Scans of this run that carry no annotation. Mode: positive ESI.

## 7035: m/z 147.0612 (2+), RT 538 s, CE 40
84.044=100
130.050=81
101.071=5
102.055=4

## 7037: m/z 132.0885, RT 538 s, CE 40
90.055=100
87.055=4
114.066=3

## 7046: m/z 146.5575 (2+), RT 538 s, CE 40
130.050=100
84.044=91
101.071=7
102.055=4

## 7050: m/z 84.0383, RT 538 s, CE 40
56.050=100

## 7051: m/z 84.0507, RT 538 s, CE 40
56.050=100
72.991=3

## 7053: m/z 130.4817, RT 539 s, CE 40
84.044=100
85.028=5
102.055=3
56.050=3

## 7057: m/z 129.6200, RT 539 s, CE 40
84.044=100
85.028=6
102.055=3
56.050=2

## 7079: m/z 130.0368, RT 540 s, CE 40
84.044=100
85.028=5
102.055=3
56.049=3

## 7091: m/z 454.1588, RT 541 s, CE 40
308.091=100
76.021=68
179.049=57
84.045=41
289.683=26
116.017=25

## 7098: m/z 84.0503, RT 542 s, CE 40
56.050=100

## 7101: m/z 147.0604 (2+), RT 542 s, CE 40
84.044=100
130.050=76
101.071=5
102.055=4

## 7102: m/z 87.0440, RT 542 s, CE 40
87.044=100
70.037=9
69.033=2
70.029=2
70.065=1

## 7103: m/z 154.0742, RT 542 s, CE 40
89.055=100
107.065=29
136.064=23
154.074=8
60.057=3

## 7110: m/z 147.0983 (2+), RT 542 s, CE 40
84.044=100
130.050=73
101.071=7
102.055=4

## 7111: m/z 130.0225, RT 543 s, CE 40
84.044=100
85.028=6
56.050=3
102.055=3

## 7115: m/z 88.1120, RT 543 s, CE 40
60.044=100
70.065=52
88.112=44

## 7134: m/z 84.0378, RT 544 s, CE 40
56.050=100
68.885=3
75.009=3

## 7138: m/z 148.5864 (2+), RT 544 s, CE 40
84.044=100
102.055=31
130.050=27
85.048=17
131.053=11
103.058=4
85.028=2
56.050=2

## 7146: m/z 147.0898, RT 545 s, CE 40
84.044=100
130.050=65
101.071=5
102.055=4

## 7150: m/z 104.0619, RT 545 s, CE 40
87.044=100
86.060=26
69.033=23
68.049=3

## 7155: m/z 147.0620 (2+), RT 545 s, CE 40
84.044=100
130.050=79
101.071=5
231.871=4
102.055=4
54.154=3
57.780=3
166.655=3
77.114=2
59.837=2
57.957=2

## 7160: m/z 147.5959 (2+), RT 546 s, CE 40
84.044=100
130.050=39
102.055=29
56.050=4
85.028=3
85.048=3
131.053=2
281.400=2
290.599=2

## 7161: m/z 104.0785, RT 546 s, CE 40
87.044=100
69.033=24
86.060=23
68.049=2

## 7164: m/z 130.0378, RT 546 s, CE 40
84.044=100
85.028=4
56.050=3
102.055=2

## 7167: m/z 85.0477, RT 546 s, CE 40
85.048=100
57.053=27
57.034=8
56.050=8
57.056=3

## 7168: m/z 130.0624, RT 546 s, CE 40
84.044=100
85.028=4
56.050=2
102.055=2

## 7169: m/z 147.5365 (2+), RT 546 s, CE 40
84.044=100
130.050=54
102.055=26
228.952=12
215.121=4
70.353=4
60.999=4
66.079=3
140.698=3
70.873=3

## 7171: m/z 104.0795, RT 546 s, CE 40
87.044=100
86.060=27
69.033=24

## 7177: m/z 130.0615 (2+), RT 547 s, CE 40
84.044=100
85.028=3

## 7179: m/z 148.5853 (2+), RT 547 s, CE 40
84.044=100
102.055=30
130.050=26
85.047=12
131.053=5
103.058=4
56.050=3

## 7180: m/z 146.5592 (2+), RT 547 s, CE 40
130.050=100
84.044=98
101.071=7
87.044=6
102.055=4

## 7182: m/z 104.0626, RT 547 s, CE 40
87.044=100
69.033=24
86.060=23
68.049=2

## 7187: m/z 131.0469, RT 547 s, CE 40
85.048=100
84.044=27
86.031=3
57.053=2

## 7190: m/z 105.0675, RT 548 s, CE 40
88.047=100
87.063=27
70.037=26
87.044=8

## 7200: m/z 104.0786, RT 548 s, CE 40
87.044=100
69.033=28
86.060=27
68.050=2

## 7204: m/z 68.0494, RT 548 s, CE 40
68.049=100

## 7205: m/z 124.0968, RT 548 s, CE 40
83.060=100
107.060=28
81.053=10
96.045=10

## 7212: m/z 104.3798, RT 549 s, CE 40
87.044=100
69.033=26
86.060=23
68.049=3

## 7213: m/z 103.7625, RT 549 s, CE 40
87.044=100
86.060=28
69.033=27

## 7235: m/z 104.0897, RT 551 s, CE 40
87.044=100
86.060=25
69.033=23

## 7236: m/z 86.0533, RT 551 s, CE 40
69.033=100
68.049=5

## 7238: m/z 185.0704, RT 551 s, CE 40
87.100=100
125.000=66
126.003=42
98.984=17
61.084=9
60.081=8
72.076=7
105.110=4
86.096=4

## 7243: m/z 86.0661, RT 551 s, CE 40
69.033=100
68.049=6

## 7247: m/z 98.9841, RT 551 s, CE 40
98.984=100
82.029=3
71.049=3

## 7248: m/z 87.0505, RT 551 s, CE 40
70.037=100
69.033=23

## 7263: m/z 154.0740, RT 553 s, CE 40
89.055=100
107.065=29
136.064=23
154.074=9
60.057=3

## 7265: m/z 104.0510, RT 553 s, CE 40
87.044=100
69.033=24
86.060=22

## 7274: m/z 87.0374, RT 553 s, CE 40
70.037=100
69.034=18
78.872=14

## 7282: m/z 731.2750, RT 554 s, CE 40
86.096=100
184.073=80
136.075=28
120.081=23

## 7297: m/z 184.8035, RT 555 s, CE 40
87.100=100
125.000=63
126.003=39
98.984=13
61.084=7
60.081=6
72.076=5
86.096=5
105.110=4
175.786=2

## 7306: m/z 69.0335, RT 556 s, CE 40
69.033=100
53.002=5

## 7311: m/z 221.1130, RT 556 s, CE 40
206.162=100
148.113=39
202.925=38
95.037=34
134.045=33
57.037=28
137.060=28
59.049=26

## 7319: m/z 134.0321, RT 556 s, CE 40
74.024=100
88.039=65
70.029=11
116.034=10

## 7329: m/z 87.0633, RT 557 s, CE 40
70.037=100

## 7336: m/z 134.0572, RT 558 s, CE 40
74.024=100
88.039=62
116.034=8
70.029=8

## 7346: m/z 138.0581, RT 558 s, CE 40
76.030=100
91.049=64
120.048=11
138.056=9
73.039=6

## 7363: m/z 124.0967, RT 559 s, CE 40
83.060=100
107.060=24

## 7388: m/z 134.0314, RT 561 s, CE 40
74.024=100
88.039=62
70.029=9
116.034=9

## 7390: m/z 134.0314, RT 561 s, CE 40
74.023=100
88.039=70
116.034=9
70.029=9

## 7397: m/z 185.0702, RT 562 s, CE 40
87.100=100
125.000=71
126.003=39
98.984=19
61.084=10
60.081=7
72.076=6
105.110=5
71.073=2
86.096=2

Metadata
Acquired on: Thermo Q Exactive HF-X Orbitrap
Study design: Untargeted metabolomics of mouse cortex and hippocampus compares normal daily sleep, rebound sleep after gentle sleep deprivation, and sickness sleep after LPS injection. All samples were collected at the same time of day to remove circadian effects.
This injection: run type: pooled QC; method: data-dependent MS/MS, positive mode; chromatography: HILIC; SeQuant ZIC- pHILIC (150 x 2.1mm,5um); material: Brain
Data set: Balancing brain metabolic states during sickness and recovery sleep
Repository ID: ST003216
